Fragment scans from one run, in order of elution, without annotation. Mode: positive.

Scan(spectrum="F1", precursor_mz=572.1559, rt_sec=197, mz=np.array([152.055,474.499,164.927,197.137,533.830,492.812,82.874,397.197,167.101,331.987,153.055,207.068,483.796,411.173,305.196,480.832,136.061,569.337,345.053,521.863,329.656]), h=np.array([1.00,0.45,0.43,0.42,0.41,0.39,0.37,0.36,0.34,0.34,0.32,0.32,0.31,0.28,0.27,0.26,0.23,0.23,0.22,0.06,0.04]))

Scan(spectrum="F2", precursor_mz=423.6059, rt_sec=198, mz=np.array([152.054,328.858,299.879,231.013,180.890,260.977,308.914,218.091,404.210,421.325,136.062,216.088,281.890,124.992,227.073,158.998,200.998,148.928,147.088,119.030,281.075,282.910]), h=np.array([1.00,0.73,0.56,0.49,0.46,0.44,0.43,0.41,0.41,0.40,0.38,0.38,0.38,0.36,0.35,0.32,0.32,0.31,0.30,0.28,0.28,0.28]))

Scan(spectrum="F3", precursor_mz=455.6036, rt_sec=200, mz=np.array([152.058,216.091,358.872,378.200,392.890,251.123,423.014,109.052,316.184,161.055,187.075,421.894,136.059,333.832,367.020,339.229,374.925,341.671,429.025,341.241,345.027,436.161]), h=np.array([1.00,0.81,0.49,0.48,0.46,0.40,0.38,0.37,0.37,0.36,0.34,0.34,0.34,0.34,0.34,0.33,0.33,0.32,0.32,0.31,0.31,0.31]))

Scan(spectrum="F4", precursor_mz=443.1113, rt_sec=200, mz=np.array([152.055,136.060,320.060,345.036,346.218,324.867,328.002,218.091,322.267,362.856,368.023,401.851,402.342,135.023,326.904,392.821,376.838,265.954,397.264,107.104,153.056,174.856]), h=np.array([1.00,0.74,0.40,0.39,0.39,0.38,0.35,0.35,0.35,0.35,0.33,0.33,0.33,0.32,0.31,0.31,0.29,0.28,0.28,0.27,0.27,0.27]))

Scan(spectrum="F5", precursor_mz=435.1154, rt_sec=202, mz=np.array([136.058,152.057,355.200,303.144,169.130,127.047,161.058,370.826,218.079,311.960,325.146,396.890,425.009,216.082,412.032,425.185,360.852,191.042,375.876,415.048,112.053,398.919]), h=np.array([1.00,0.47,0.32,0.30,0.29,0.26,0.26,0.26,0.25,0.25,0.25,0.25,0.25,0.24,0.24,0.24,0.23,0.22,0.22,0.22,0.21,0.21]))

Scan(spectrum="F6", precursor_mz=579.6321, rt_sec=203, mz=np.array([112.052,136.059,145.052,537.814,310.118,161.054,351.951,256.159,495.363,186.981,492.068,493.818,402.852,317.823,438.365,542.402,518.779]), h=np.array([1.00,0.57,0.47,0.38,0.36,0.32,0.32,0.30,0.30,0.27,0.27,0.27,0.26,0.23,0.23,0.20,0.19]))

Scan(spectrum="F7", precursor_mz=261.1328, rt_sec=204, mz=np.array([234.955,148.935,216.932,180.924,217.943,252.930,139.009,154.933,174.969,211.852,100.074,209.927,244.938,230.919,111.980,196.930,160.025,196.958,201.919,182.930,185.911,198.929]), h=np.array([1.00,0.68,0.62,0.59,0.56,0.56,0.54,0.52,0.52,0.52,0.51,0.50,0.50,0.48,0.47,0.47,0.44,0.44,0.43,0.42,0.42,0.41]))

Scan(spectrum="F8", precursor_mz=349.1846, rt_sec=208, mz=np.array([349.181,276.344,113.963,285.921,258.948,184.944,142.936,244.886,205.125,110.102,196.088,190.930,197.126,227.052,166.097,186.919,133.030,234.953,136.061,211.042,266.845,293.175]), h=np.array([1.00,0.30,0.25,0.25,0.24,0.24,0.23,0.23,0.20,0.17,0.16,0.16,0.15,0.15,0.14,0.14,0.12,0.12,0.12,0.12,0.11,0.10]))

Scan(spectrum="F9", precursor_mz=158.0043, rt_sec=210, mz=np.array([134.942,115.974,106.965,106.997,118.928,85.095,116.935,141.948,88.950]), h=np.array([1.00,0.61,0.58,0.52,0.44,0.37,0.34,0.32,0.09]))

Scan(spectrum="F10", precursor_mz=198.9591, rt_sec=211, mz=np.array([120.953,156.965,138.953,196.928,174.980,175.007,185.906,170.029,140.964,176.980,116.985,186.128,158.971,168.964,116.927,162.140]), h=np.array([1.00,0.96,0.86,0.48,0.39,0.37,0.35,0.32,0.31,0.31,0.28,0.25,0.24,0.21,0.08,0.05]))

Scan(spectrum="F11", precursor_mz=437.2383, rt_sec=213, mz=np.array([95.089,187.042,273.005,175.120,120.136,309.950,318.886,305.909,367.031,138.053,171.043,281.883,413.841,304.828,405.911,246.996,350.881,341.133,393.035,189.012,342.852,414.854]), h=np.array([1.00,0.89,0.86,0.80,0.79,0.74,0.71,0.65,0.65,0.64,0.62,0.61,0.61,0.59,0.58,0.56,0.55,0.52,0.52,0.50,0.50,0.50]))

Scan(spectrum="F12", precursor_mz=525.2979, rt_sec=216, mz=np.array([344.846,451.752,433.857,441.824,200.823,159.113,398.817,405.996,191.111,97.032,481.837,260.093,478.879,459.800,364.227,318.858,447.835,261.089,334.138,425.166,448.332,336.193]), h=np.array([1.00,0.91,0.84,0.83,0.79,0.78,0.78,0.76,0.67,0.66,0.59,0.57,0.55,0.50,0.48,0.47,0.38,0.33,0.31,0.31,0.22,0.10]))

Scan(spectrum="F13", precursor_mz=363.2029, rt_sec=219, mz=np.array([363.198,201.049,306.861,135.014,285.181,214.780,145.029,187.914,238.890,314.018,162.183,339.240,120.086,215.086,300.900,228.028,252.886,164.919,189.051,242.922,121.071,294.927]), h=np.array([1.00,0.42,0.42,0.39,0.38,0.37,0.35,0.33,0.33,0.33,0.33,0.32,0.30,0.27,0.27,0.27,0.27,0.26,0.26,0.26,0.25,0.20]))

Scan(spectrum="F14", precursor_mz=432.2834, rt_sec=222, mz=np.array([133.085,177.111,220.860,120.997,239.151,252.946,228.061,387.856,127.041,205.128,427.212,131.067,169.135,214.890,408.200,361.277,377.209,399.971,230.916,325.248,238.100,257.113]), h=np.array([1.00,0.62,0.58,0.55,0.54,0.53,0.47,0.46,0.44,0.43,0.43,0.41,0.41,0.40,0.38,0.37,0.37,0.36,0.33,0.33,0.30,0.30]))

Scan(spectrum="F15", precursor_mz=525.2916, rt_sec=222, mz=np.array([525.289,453.467,260.787,309.061,354.889,305.144,338.379,303.915,166.916,327.182,414.246,466.817,523.274,430.877,449.855,254.986,302.151,341.152,381.155,417.851,473.792,381.882]), h=np.array([1.00,0.39,0.37,0.36,0.35,0.33,0.33,0.32,0.30,0.30,0.30,0.30,0.30,0.29,0.29,0.28,0.25,0.25,0.25,0.25,0.25,0.24]))

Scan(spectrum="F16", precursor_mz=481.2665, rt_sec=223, mz=np.array([481.263,167.114,135.081,380.226,388.079,414.854,305.109,408.816,297.890,347.137,304.005,458.341,296.223,313.041,425.338,479.258,376.826,350.859,437.175,205.108,240.918,292.861]), h=np.array([1.00,0.11,0.09,0.09,0.08,0.08,0.07,0.07,0.07,0.07,0.07,0.07,0.07,0.07,0.07,0.07,0.06,0.06,0.06,0.06,0.06,0.06]))

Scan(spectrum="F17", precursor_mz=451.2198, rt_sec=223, mz=np.array([449.193,344.372,157.086,343.357,350.874,352.882,286.806,287.117,334.873,107.084,303.138,319.142,364.933,102.057,325.269,296.918,318.868,432.879,333.330,347.163,358.882,404.841]), h=np.array([1.00,0.93,0.91,0.91,0.89,0.87,0.85,0.84,0.84,0.82,0.76,0.76,0.74,0.71,0.71,0.67,0.67,0.67,0.65,0.62,0.62,0.60]))

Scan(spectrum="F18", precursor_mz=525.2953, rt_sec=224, mz=np.array([525.288,327.902,491.496,346.388,305.168,233.132,292.943,440.072,205.133,301.141,395.853,417.237,442.832,512.931,309.246,428.406,468.862,413.256,347.092,403.145,378.873,386.990]), h=np.array([1.00,0.39,0.30,0.30,0.28,0.27,0.27,0.27,0.25,0.24,0.24,0.23,0.22,0.22,0.21,0.21,0.21,0.21,0.20,0.17,0.17,0.16]))

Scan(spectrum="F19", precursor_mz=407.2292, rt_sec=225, mz=np.array([407.225,294.834,405.171,300.921,334.844,241.914,266.114,272.177,318.865,369.327,234.892,265.105,286.938,389.201,294.930,386.908,339.225,222.107,329.873,335.154,325.255,319.306]), h=np.array([1.00,0.25,0.24,0.15,0.15,0.14,0.14,0.13,0.13,0.13,0.13,0.12,0.12,0.12,0.11,0.11,0.09,0.09,0.08,0.08,0.05,0.04]))

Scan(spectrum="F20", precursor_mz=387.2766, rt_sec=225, mz=np.array([205.127,178.118,99.083,251.909,237.219,58.038,271.190,288.856,333.265,203.194,214.138,260.154,349.377,254.932,220.869,285.178,346.915,298.880,302.875,321.211,328.894,149.032]), h=np.array([1.00,0.43,0.41,0.41,0.34,0.33,0.33,0.33,0.32,0.31,0.30,0.30,0.30,0.29,0.28,0.28,0.28,0.27,0.27,0.27,0.27,0.26]))

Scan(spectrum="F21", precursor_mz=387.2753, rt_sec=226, mz=np.array([205.129,85.951,178.121,289.347,310.939,289.882,303.020,318.925,175.964,301.156,321.947,292.892,149.020,269.129,335.019,337.885,318.883,354.878,278.073,242.921,345.130,309.243]), h=np.array([1.00,0.56,0.53,0.52,0.50,0.46,0.46,0.46,0.43,0.42,0.39,0.37,0.36,0.36,0.36,0.36,0.35,0.35,0.34,0.33,0.33,0.32]))

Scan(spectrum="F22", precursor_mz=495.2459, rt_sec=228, mz=np.array([495.240,484.803,294.878,381.341,353.129,380.906,396.860,409.045,437.249,391.860,201.125,135.055,476.995,231.080,340.876,410.794,167.119,168.160,402.323,355.846,323.079,434.885]), h=np.array([1.00,0.25,0.24,0.24,0.23,0.23,0.22,0.22,0.22,0.22,0.21,0.20,0.19,0.18,0.18,0.17,0.17,0.16,0.16,0.16,0.15,0.15]))

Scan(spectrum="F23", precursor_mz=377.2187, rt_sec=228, mz=np.array([377.215,323.906,336.923,129.068,316.899,235.103,236.086,262.909,293.144,120.079,320.890,265.102,359.162,209.103,308.858,334.097,356.241,341.939,350.893,216.905,237.100,297.217]), h=np.array([1.00,0.19,0.19,0.18,0.17,0.16,0.16,0.16,0.16,0.15,0.15,0.14,0.14,0.14,0.13,0.13,0.13,0.12,0.12,0.12,0.12,0.12]))

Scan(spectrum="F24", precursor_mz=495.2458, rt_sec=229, mz=np.array([450.865,386.446,493.307,306.843,358.336,406.931,438.250,465.108,306.122,322.990,406.867,403.278,372.831,439.017,493.263,424.215,437.097,249.112,243.092,435.212,437.242,259.189]), h=np.array([1.00,0.87,0.87,0.80,0.78,0.78,0.75,0.75,0.67,0.67,0.67,0.65,0.64,0.62,0.58,0.56,0.56,0.55,0.53,0.53,0.53,0.47]))

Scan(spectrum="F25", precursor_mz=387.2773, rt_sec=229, mz=np.array([205.131,206.136,348.864,84.908,178.126,196.130,200.888,333.887,266.169,177.103,308.858,196.914,233.105,141.094,294.875,238.082,270.915,281.139,169.127,224.892,334.851,285.033]), h=np.array([1.00,0.36,0.30,0.25,0.25,0.25,0.25,0.23,0.23,0.22,0.22,0.22,0.21,0.20,0.20,0.19,0.18,0.18,0.17,0.17,0.17,0.16]))

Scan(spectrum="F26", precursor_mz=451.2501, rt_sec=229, mz=np.array([451.252,449.237,449.205,225.038,382.329,349.991,250.024,315.887,343.878,170.960,158.970,177.976,274.834,288.049,347.828,433.824,109.101,358.860,431.245,226.150,294.981,401.732]), h=np.array([1.00,0.24,0.21,0.19,0.18,0.18,0.18,0.17,0.17,0.16,0.15,0.15,0.15,0.15,0.15,0.14,0.14,0.14,0.13,0.13,0.13,0.13]))

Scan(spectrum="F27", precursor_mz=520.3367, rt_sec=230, mz=np.array([177.115,438.859,133.087,117.088,341.303,486.347,422.834,259.060,259.115,354.845,398.913,454.803,431.324,425.055,362.997,380.879,444.850,149.047,423.252,313.309,329.038,485.790]), h=np.array([1.00,0.96,0.92,0.88,0.88,0.88,0.82,0.76,0.76,0.76,0.76,0.76,0.73,0.69,0.65,0.65,0.65,0.63,0.63,0.61,0.61,0.61]))

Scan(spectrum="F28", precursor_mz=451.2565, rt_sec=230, mz=np.array([451.250,358.170,105.071,449.199,153.058,327.909,342.890,449.256,259.952,321.122,307.276,178.000,103.025,293.087,346.822,277.135,285.100,289.947,352.120,177.050,300.838,432.916]), h=np.array([1.00,0.21,0.19,0.19,0.19,0.18,0.17,0.16,0.16,0.16,0.15,0.15,0.14,0.14,0.14,0.14,0.14,0.14,0.14,0.13,0.13,0.13]))

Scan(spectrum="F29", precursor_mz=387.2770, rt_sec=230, mz=np.array([205.130,178.122,150.086,245.830,317.828,335.872,333.189,174.154,206.152,311.371,361.277,212.064,222.000,308.225,300.890,251.912,205.159,207.134,149.018,238.146,294.882,206.127]), h=np.array([1.00,0.23,0.19,0.17,0.17,0.17,0.17,0.17,0.17,0.16,0.16,0.16,0.16,0.15,0.15,0.14,0.14,0.14,0.13,0.13,0.13,0.13]))

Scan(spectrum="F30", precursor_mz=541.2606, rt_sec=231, mz=np.array([539.272,541.265,340.906,237.042,399.800,413.850,445.462,368.898,480.483,214.060,418.845,317.211,426.928,538.300,451.841,341.115,386.818,404.485,412.838,434.197,244.167,448.779]), h=np.array([1.00,0.51,0.46,0.41,0.40,0.40,0.40,0.38,0.36,0.35,0.35,0.35,0.35,0.35,0.32,0.31,0.31,0.31,0.30,0.28,0.27,0.27]))

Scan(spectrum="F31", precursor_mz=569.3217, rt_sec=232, mz=np.array([569.316,217.210,493.881,436.434,448.786,466.984,511.849,398.848,288.927,402.837,476.781,567.266,487.049,421.002,567.310,353.870,430.835,438.074,471.844,60.046,428.768,567.097]), h=np.array([1.00,0.23,0.20,0.20,0.19,0.19,0.18,0.18,0.17,0.17,0.17,0.16,0.15,0.14,0.13,0.12,0.12,0.12,0.10,0.07,0.06,0.05]))

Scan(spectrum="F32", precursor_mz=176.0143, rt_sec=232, mz=np.array([138.952,156.996,156.965,150.955,65.897,122.951,123.946,140.956,94.912,131.065,148.959,158.846,104.893]), h=np.array([1.00,0.42,0.34,0.32,0.29,0.29,0.27,0.26,0.25,0.22,0.22,0.17,0.15]))

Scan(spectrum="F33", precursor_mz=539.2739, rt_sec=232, mz=np.array([120.079,159.105,345.666,357.876,476.003,430.860,201.051,353.941,417.143,433.118,422.854,291.127,245.147,456.162,133.085,271.137,395.485,232.103,272.082,225.127,387.890,478.869]), h=np.array([1.00,0.51,0.49,0.49,0.49,0.47,0.46,0.45,0.44,0.43,0.42,0.40,0.39,0.39,0.38,0.38,0.38,0.37,0.37,0.36,0.36,0.36]))

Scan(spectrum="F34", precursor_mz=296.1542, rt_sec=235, mz=np.array([192.076,288.904,227.914,279.050,121.063,223.911,249.121,226.099,145.016,252.905,273.117,133.085,232.930,208.123,236.102,294.144,126.980,185.110,190.158,255.265,255.908,256.032]), h=np.array([1.00,0.95,0.92,0.92,0.88,0.78,0.78,0.75,0.71,0.71,0.71,0.69,0.69,0.66,0.66,0.64,0.63,0.61,0.61,0.61,0.61,0.59]))

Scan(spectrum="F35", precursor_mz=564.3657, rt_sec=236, mz=np.array([133.087,386.055,340.876,415.783,411.343,177.117,496.761,403.277,427.401,445.488,229.060,396.067,444.182,386.927,442.988,438.783,484.786,386.841,476.387,352.752,453.819,408.832]), h=np.array([1.00,0.51,0.39,0.39,0.39,0.36,0.34,0.33,0.33,0.33,0.31,0.30,0.27,0.24,0.24,0.23,0.23,0.22,0.21,0.20,0.20,0.18]))

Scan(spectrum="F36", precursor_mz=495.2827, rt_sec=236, mz=np.array([495.277,379.079,170.133,255.126,458.815,339.225,383.844,150.089,152.060,259.003,492.238,277.861,346.874,493.224,388.927,391.872,436.801,438.246,342.930,363.839,337.036,243.132]), h=np.array([1.00,0.43,0.42,0.37,0.35,0.34,0.29,0.28,0.28,0.28,0.28,0.26,0.25,0.25,0.24,0.24,0.22,0.22,0.20,0.20,0.18,0.17]))

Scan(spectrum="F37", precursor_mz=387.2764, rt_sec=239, mz=np.array([205.130,178.120,206.133,58.932,217.102,281.850,249.112,310.887,134.928,205.171,211.968,116.072,196.135,258.021,204.903,223.111,163.074,219.870,367.066,179.117,223.138,293.997]), h=np.array([1.00,0.30,0.29,0.12,0.12,0.12,0.11,0.11,0.11,0.10,0.10,0.09,0.09,0.09,0.09,0.09,0.09,0.08,0.08,0.08,0.08,0.08]))

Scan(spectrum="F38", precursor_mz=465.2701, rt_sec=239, mz=np.array([465.268,196.080,362.379,229.163,289.131,372.804,121.071,293.223,187.145,264.891,463.266,183.973,205.125,446.299,183.129,355.276,463.225,302.809,359.136,97.106,384.934,370.992]), h=np.array([1.00,0.12,0.12,0.11,0.11,0.11,0.11,0.11,0.10,0.10,0.10,0.09,0.09,0.09,0.09,0.09,0.09,0.09,0.08,0.08,0.08,0.08]))

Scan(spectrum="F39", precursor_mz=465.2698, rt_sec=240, mz=np.array([465.265,379.831,322.829,381.264,346.948,156.040,241.160,412.275,428.847,383.841,213.161,129.104,352.909,396.856,175.107,290.839,410.883,293.221,173.074,243.170,227.178,413.275]), h=np.array([1.00,0.48,0.43,0.41,0.40,0.36,0.35,0.35,0.35,0.34,0.33,0.32,0.32,0.32,0.31,0.29,0.29,0.28,0.27,0.27,0.26,0.26]))

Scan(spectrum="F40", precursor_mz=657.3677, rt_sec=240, mz=np.array([657.368,402.810,467.084,494.081,620.721,428.864,340.866,655.397,134.086,251.007,399.883,444.254,585.748,277.105,380.398,121.152,561.109,267.154,512.833,286.133,510.739,655.296]), h=np.array([1.00,0.16,0.16,0.15,0.15,0.14,0.14,0.14,0.12,0.11,0.10,0.10,0.10,0.10,0.10,0.09,0.09,0.09,0.08,0.08,0.07,0.07]))

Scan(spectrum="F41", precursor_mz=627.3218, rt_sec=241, mz=np.array([627.320,574.970,625.331,525.311,525.795,359.170,463.114,440.825,448.843,514.777,382.917,287.134,562.321,604.754,452.866,436.881,417.226,449.788,525.248,328.891,451.161,438.826]), h=np.array([1.00,0.53,0.52,0.45,0.43,0.43,0.42,0.40,0.40,0.38,0.34,0.33,0.32,0.32,0.30,0.29,0.28,0.27,0.27,0.26,0.26,0.25]))

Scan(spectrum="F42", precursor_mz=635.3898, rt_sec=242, mz=np.array([133.087,400.919,186.118,221.147,496.708,212.099,229.063,478.761,503.791,446.871,562.552,117.056,353.208,345.782,301.847,484.256,349.061,109.100,329.064,624.286,285.178,512.256]), h=np.array([1.00,0.40,0.39,0.35,0.35,0.35,0.33,0.32,0.31,0.30,0.29,0.28,0.28,0.28,0.27,0.26,0.25,0.23,0.23,0.23,0.22,0.19]))

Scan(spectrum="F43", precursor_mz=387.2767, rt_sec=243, mz=np.array([205.131,178.120,206.132,223.139,205.167,284.865,45.982,191.076,329.342,232.046,297.890,341.090,197.137,313.218,174.092,183.957,336.931,291.913,179.120,325.266,334.793,343.185]), h=np.array([1.00,0.30,0.11,0.06,0.06,0.04,0.04,0.03,0.03,0.03,0.03,0.03,0.03,0.03,0.03,0.03,0.03,0.02,0.02,0.02,0.02,0.02]))

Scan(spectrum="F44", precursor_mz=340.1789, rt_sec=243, mz=np.array([340.175,337.674,173.079,104.047,277.142,157.081,338.189,156.042,301.868,338.335,177.114,328.905,121.098,205.128,250.925,263.891,183.949,214.168,291.899,253.067,306.105,156.142]), h=np.array([1.00,0.72,0.58,0.57,0.55,0.53,0.53,0.52,0.49,0.49,0.47,0.47,0.46,0.45,0.45,0.45,0.43,0.43,0.43,0.42,0.42,0.41]))

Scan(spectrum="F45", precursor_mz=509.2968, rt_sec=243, mz=np.array([509.292,507.286,421.714,372.873,394.181,428.831,430.436,166.934,388.856,391.892,225.039,446.867,139.011,325.129,410.960,415.759,309.100,205.128,228.931,282.967,505.669,185.074]), h=np.array([1.00,0.20,0.14,0.13,0.12,0.10,0.10,0.10,0.10,0.10,0.10,0.10,0.10,0.09,0.09,0.09,0.09,0.09,0.09,0.09,0.09,0.09]))

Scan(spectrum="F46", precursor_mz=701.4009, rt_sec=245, mz=np.array([701.393,488.021,540.103,659.455,133.083,312.110,321.215,522.351,481.217,62.065,462.844,455.806,464.880,135.049,414.855,554.767,622.731,179.122,271.154,345.223,482.808,485.812]), h=np.array([1.00,0.16,0.14,0.14,0.12,0.12,0.12,0.12,0.11,0.10,0.10,0.09,0.09,0.09,0.09,0.09,0.09,0.09,0.09,0.08,0.08,0.08]))

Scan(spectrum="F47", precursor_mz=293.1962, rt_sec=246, mz=np.array([230.106,269.141,212.096,249.939,207.124,193.121,202.127,240.105,248.104,147.051,199.067,138.124,220.140,278.077,116.968,175.109,194.082,179.106,239.106,250.099,260.141,242.122]), h=np.array([1.00,0.50,0.44,0.42,0.39,0.33,0.32,0.31,0.31,0.30,0.30,0.29,0.29,0.28,0.28,0.28,0.28,0.27,0.27,0.27,0.27,0.26]))

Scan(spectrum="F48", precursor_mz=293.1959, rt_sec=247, mz=np.array([230.104,212.101,195.089,248.112,194.083,156.137,244.134,220.133,114.090,184.157,176.114,211.132,231.113,149.005,114.071,232.103,204.925,185.074,262.919,264.946,283.168,205.136]), h=np.array([1.00,0.92,0.46,0.37,0.30,0.27,0.27,0.26,0.25,0.25,0.24,0.24,0.24,0.23,0.23,0.23,0.22,0.21,0.20,0.19,0.19,0.19]))

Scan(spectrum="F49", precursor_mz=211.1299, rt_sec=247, mz=np.array([194.088,124.992,184.119,156.954,140.055,166.957,199.916,105.944,207.091,138.962,140.956,115.967,122.971,170.910,110.145,184.973,209.158,133.989,204.931]), h=np.array([1.00,0.89,0.86,0.80,0.71,0.66,0.66,0.62,0.62,0.60,0.60,0.58,0.57,0.57,0.46,0.45,0.43,0.26,0.09]))

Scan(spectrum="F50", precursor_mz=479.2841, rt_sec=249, mz=np.array([479.283,210.023,358.834,239.186,253.057,297.115,401.457,285.138,338.298,471.210,308.879,319.911,351.128,303.013,379.149,477.278,398.869,150.042,266.088,318.855,373.912,223.150]), h=np.array([1.00,0.21,0.18,0.16,0.15,0.15,0.15,0.14,0.13,0.13,0.13,0.13,0.13,0.12,0.12,0.12,0.12,0.11,0.11,0.11,0.10,0.09]))

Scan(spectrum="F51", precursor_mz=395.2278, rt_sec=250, mz=np.array([133.087,146.097,144.077,111.075,102.083,188.097,251.912,321.879,129.102,215.133,393.217,340.888,219.068,373.116,393.183,177.116,348.946,219.030,337.256,360.903,193.161,270.168]), h=np.array([1.00,0.39,0.37,0.35,0.30,0.29,0.29,0.28,0.28,0.28,0.28,0.27,0.26,0.26,0.26,0.25,0.25,0.25,0.25,0.25,0.24,0.24]))

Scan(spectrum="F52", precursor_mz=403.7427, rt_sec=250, mz=np.array([177.114,133.087,309.877,379.211,178.111,144.074,260.138,269.920,102.067,354.388,360.873,188.105,338.167,223.096,166.089,317.094,289.134,307.859,307.088,129.106,212.932,320.876]), h=np.array([1.00,0.91,0.67,0.65,0.61,0.60,0.60,0.60,0.59,0.59,0.58,0.56,0.56,0.55,0.53,0.52,0.50,0.50,0.49,0.47,0.45,0.45]))

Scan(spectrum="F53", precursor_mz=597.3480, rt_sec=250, mz=np.array([597.348,411.384,500.806,118.085,305.144,431.204,512.760,595.314,164.919,548.797,595.364,123.088,446.804,203.069,413.826,411.808,458.853,357.102,413.239,310.975,321.126,485.944]), h=np.array([1.00,0.24,0.24,0.24,0.21,0.20,0.18,0.18,0.17,0.17,0.17,0.17,0.17,0.16,0.16,0.16,0.15,0.14,0.14,0.13,0.12,0.12]))

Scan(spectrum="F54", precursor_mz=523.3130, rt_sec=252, mz=np.array([523.309,521.283,133.084,383.299,503.469,271.085,505.185,269.087,361.656,181.061,358.807,414.263,338.901,408.494,446.753,433.957,407.316,511.292,433.476,243.120,332.978,392.874]), h=np.array([1.00,0.16,0.10,0.10,0.10,0.10,0.10,0.09,0.09,0.09,0.09,0.09,0.09,0.09,0.09,0.08,0.08,0.08,0.07,0.07,0.07,0.07]))

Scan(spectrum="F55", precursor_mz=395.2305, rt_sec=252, mz=np.array([133.086,348.344,276.963,377.906,308.365,328.887,179.181,271.167,362.201,189.067,110.077,135.094,150.040,335.908,258.126,191.054,155.035,214.928,393.205,287.124,347.183,310.968]), h=np.array([1.00,0.60,0.57,0.55,0.52,0.51,0.45,0.45,0.43,0.42,0.40,0.39,0.39,0.39,0.38,0.37,0.36,0.36,0.36,0.35,0.35,0.34]))

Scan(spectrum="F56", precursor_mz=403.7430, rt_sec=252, mz=np.array([267.896,328.854,133.085,333.025,305.802,177.107,129.102,224.096,217.102,222.155,220.059,247.885,344.864,223.129,360.215,148.081,327.369,372.869,221.114,305.896,220.944,274.979]), h=np.array([1.00,0.97,0.90,0.87,0.85,0.82,0.81,0.81,0.79,0.77,0.74,0.69,0.69,0.68,0.68,0.66,0.65,0.65,0.63,0.63,0.61,0.61]))

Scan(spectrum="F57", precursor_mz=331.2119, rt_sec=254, mz=np.array([329.193,259.920,205.929,260.909,269.913,136.919,262.880,278.934,162.056,154.079,235.100,255.800,215.124,248.958,283.158,305.141,140.147,157.096,212.113,243.940,98.976,187.121]), h=np.array([1.00,0.46,0.44,0.44,0.44,0.41,0.41,0.39,0.38,0.37,0.37,0.37,0.36,0.35,0.35,0.34,0.33,0.33,0.33,0.32,0.30,0.30]))

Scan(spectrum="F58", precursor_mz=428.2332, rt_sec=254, mz=np.array([428.230,133.084,358.852,102.065,232.149,290.896,120.081,136.075,366.174,425.724,203.109,277.006,166.089,303.283,377.661,347.894,200.057,277.118,315.158,237.167,391.222,306.864]), h=np.array([1.00,0.21,0.12,0.12,0.12,0.12,0.11,0.11,0.11,0.11,0.11,0.11,0.10,0.10,0.10,0.10,0.10,0.10,0.09,0.09,0.09,0.09]))

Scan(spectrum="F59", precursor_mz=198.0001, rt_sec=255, mz=np.array([174.980,156.967,138.955,158.966,106.999,120.952,155.034,136.977,97.065,160.111,122.949,182.914,116.929,150.961,172.940,134.941,140.959,135.961,116.976,87.939,135.943,101.943]), h=np.array([1.00,0.62,0.55,0.41,0.38,0.35,0.32,0.29,0.26,0.24,0.24,0.24,0.23,0.23,0.22,0.22,0.19,0.18,0.17,0.16,0.16,0.07]))

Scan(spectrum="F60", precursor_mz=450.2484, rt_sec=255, mz=np.array([450.244,144.076,166.084,448.736,310.827,395.849,448.239,232.127,134.092,391.324,146.087,431.224,178.123,397.240,210.112,447.735,353.331,397.852,413.266,133.085,140.140,414.858]), h=np.array([1.00,0.11,0.06,0.06,0.06,0.05,0.05,0.05,0.05,0.05,0.05,0.05,0.05,0.05,0.05,0.05,0.05,0.05,0.05,0.04,0.04,0.04]))

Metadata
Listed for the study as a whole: Acropora, Porites
Acquired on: maXis
Study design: Coral holobionts on remote reef islands were sampled along transects across the interface with competing algae or other corals. Samples A to E run from coral, through the interaction zone, into the competitor. The study tests how self versus non-self interactions change the coral metabolome.
Extract: 70% methanol
Setting: Malden island
Method: maXis qTOF positive mode
Transect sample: A
Material: coral or algae tissue disc
Title: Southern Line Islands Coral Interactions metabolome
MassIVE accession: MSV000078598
